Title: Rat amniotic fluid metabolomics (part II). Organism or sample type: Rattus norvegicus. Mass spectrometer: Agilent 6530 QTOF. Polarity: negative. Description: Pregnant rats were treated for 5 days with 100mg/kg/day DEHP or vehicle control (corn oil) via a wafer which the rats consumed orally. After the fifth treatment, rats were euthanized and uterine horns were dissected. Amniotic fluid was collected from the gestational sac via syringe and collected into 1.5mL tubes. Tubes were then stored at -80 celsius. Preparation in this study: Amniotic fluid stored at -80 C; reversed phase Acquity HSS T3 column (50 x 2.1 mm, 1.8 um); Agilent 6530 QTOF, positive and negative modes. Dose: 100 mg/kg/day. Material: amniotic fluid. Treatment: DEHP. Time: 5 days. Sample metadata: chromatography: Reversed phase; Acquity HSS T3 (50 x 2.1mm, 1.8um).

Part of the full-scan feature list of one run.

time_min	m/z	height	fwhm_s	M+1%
22.81	299.257	3.8e3	4	23
22.81	445.332	9.7e2	8	-
22.82	460.201	1.1e3	3	-
22.82	779.554	1.0e3	5	-
22.83	371.159	2.8e3	2	-
22.83	351.223	1.7e3	3	-
22.83	432.153	1.6e3	4	-
22.83	732.413	1.5e3	4	-
22.83	450.168	1.4e3	6	-
22.83	607.368	1.4e3	4	-
22.83	655.385	1.1e3	4	-
22.83	424.148	1.0e3	6	-
22.83	721.379	1.0e3	4	-
22.83	708.419	9.4e2	3	-
22.83	610.390	3.6e3	3	-
22.83	684.442	3.4e3	3	59
22.83	115.921	3.3e3	14	-
22.83	670.431	3.2e3	3	-
22.83	381.107	3.2e3	3	-
22.83	941.634	2.9e3	3	-
22.83	412.125	2.9e3	4	-
22.83	409.167	2.9e3	5	-
22.83	811.675	2.9e3	3	70
22.83	726.388	2.7e3	3	57
22.83	611.394	2.6e3	3	45
22.83	502.171	2.5e3	5	-
22.83	370.184	2.5e3	3	-
22.83	383.166	2.4e3	4	-
22.83	653.388	2.4e3	4	-
22.83	390.128	2.4e3	3	-
22.83	418.161	2.3e3	5	-
22.83	879.666	2.2e3	3	61
22.83	591.413	2.0e3	4	-
22.83	504.171	1.9e3	7	-
22.83	942.649	1.7e3	3	-
22.83	464.181	1.7e3	17	-
22.83	256.378	1.7e3	3	-
22.83	354.160	1.6e3	3	-
22.83	652.399	1.6e3	4	-
22.83	725.394	1.5e3	4	-
22.83	592.409	1.5e3	3	-
22.83	724.432	1.3e3	3	-
22.83	423.146	1.3e3	4	-
22.83	935.617	1.3e3	3	-
22.83	416.081	1.2e3	4	-
22.83	729.383	1.1e3	4	-
22.83	188.903	1.1e3	10	-
22.83	891.619	1.0e3	3	-
22.83	863.626	1.0e3	3	-
22.83	593.409	1.0e3	3	-
22.83	931.605	9.6e2	2	-
22.83	632.389	8.7e2	2	-
22.84	669.427	3.8e3	4	-
22.84	722.436	2.8e3	4	-
22.84	242.175	2.3e3	3	-
22.84	387.203	2.1e3	4	31
22.84	607.468	2.1e3	3	-
22.84	737.420	1.7e3	5	50
22.84	585.396	1.7e3	3	-
22.84	668.409	1.5e3	2	-
22.84	947.651	1.3e3	3	-
22.84	687.419	1.1e3	5	-
22.84	679.389	1.0e3	3	-
22.84	848.654	1.0e3	4	79
22.84	736.415	9.1e2	3	-
22.84	682.404	9.0e2	3	-
22.84	713.425	8.7e2	3	-
22.85	397.235	3.9e3	4	-
22.85	511.471	3.4e3	4	41
22.85	459.197	3.2e3	5	-
22.85	731.399	3.1e3	4	-
22.85	590.502	1.3e3	3	-
22.85	793.375	1.1e3	5	-
22.85	659.399	9.4e2	4	-
22.85	200.859	8.9e2	18	-
22.85	617.397	8.5e2	5	-
22.86	397.130	2.0e3	3	-
22.86	515.149	1.9e3	6	-
22.86	699.353	1.2e3	3	-
22.86	479.083	1.1e3	4	-
22.86	675.531	1.0e3	5	-
22.86	395.284	9.1e2	3	-
22.87	521.166	3.4e3	7	-
22.87	443.157	2.1e3	6	-
22.87	442.168	2.0e3	6	-
22.87	583.138	1.7e3	6	26
22.87	463.286	1.4e3	5	-
22.87	449.166	1.3e3	3	-
22.87	511.138	1.3e3	5	-
22.87	527.184	1.2e3	5	-
22.87	517.156	1.1e3	10	-
22.87	522.180	1.0e3	5	-
22.87	539.133	1.0e3	5	-
22.87	579.128	9.3e2	6	-
22.87	688.433	8.9e2	5	-
22.88	589.155	2.1e3	3	-
22.88	227.201	2.0e3	19	-
22.88	651.124	1.2e3	2	-
22.88	625.122	9.4e2	5	-
22.88	405.302	9.3e2	10	-
